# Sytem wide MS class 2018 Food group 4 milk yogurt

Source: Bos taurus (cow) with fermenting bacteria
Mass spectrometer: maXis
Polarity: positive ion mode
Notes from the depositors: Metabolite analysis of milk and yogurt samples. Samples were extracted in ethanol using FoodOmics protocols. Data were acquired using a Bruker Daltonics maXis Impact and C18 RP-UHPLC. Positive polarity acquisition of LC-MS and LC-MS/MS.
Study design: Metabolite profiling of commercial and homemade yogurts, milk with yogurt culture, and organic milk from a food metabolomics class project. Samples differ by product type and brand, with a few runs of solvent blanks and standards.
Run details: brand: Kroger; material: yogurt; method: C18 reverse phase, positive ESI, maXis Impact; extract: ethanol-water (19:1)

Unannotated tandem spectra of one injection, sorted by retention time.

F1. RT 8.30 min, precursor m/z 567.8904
102.0683 28
282.2793 100
283.2848 41
310.3133 50

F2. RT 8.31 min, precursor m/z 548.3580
89.0604 3
144.0804 3
177.1113 3
333.1883 2
545.8580 2
548.3560 100

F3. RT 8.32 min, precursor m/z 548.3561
89.0609 2
133.0864 3
548.3571 100

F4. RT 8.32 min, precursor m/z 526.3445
526.3420 100
526.8436 82

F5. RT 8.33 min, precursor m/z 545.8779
177.1127 100

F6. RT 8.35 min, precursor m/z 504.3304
177.1140 3
504.3300 100

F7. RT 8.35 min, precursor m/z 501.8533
133.0882 100
377.2206 82

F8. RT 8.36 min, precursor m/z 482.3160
482.3177 100

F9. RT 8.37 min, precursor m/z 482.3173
365.1032 5
375.2020 4
482.3170 100

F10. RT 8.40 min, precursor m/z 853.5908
853.5906 100

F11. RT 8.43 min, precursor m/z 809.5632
77.8594 1
184.0733 1
809.5643 100

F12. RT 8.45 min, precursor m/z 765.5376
765.5369 100

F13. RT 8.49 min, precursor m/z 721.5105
365.1081 3
721.5114 100

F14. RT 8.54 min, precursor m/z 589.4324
587.5549 10
589.4307 100

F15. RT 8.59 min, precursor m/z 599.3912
365.1078 2
599.3921 100

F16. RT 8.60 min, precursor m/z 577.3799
577.3781 100
577.8766 64

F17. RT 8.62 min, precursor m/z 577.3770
133.0831 3
577.3764 100

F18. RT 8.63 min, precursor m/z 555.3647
135.0056 3
553.2592 3
555.3643 100

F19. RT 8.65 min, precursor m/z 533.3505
133.0876 3
525.2874 2
533.3504 100

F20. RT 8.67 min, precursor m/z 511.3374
133.0889 4
511.3378 100

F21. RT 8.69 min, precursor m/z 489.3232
489.3235 100

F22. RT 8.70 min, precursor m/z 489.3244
133.0880 4
377.2150 4
489.3231 100

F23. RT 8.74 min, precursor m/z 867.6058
867.6047 100

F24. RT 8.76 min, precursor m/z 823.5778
184.0769 1
640.5969 1
764.6127 1
823.5788 100

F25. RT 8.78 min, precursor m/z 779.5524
779.4319 1
779.5522 100

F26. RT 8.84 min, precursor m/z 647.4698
135.0053 3
644.0125 3
647.4731 100

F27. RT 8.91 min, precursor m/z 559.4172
225.0455 6
357.0707 5
559.4202 100

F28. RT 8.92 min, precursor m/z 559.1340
285.0142 4
559.1333 100

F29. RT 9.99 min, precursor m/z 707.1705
357.0743 2
707.1702 100

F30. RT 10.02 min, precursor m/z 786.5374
184.0734 100
185.0751 6
786.5441 17
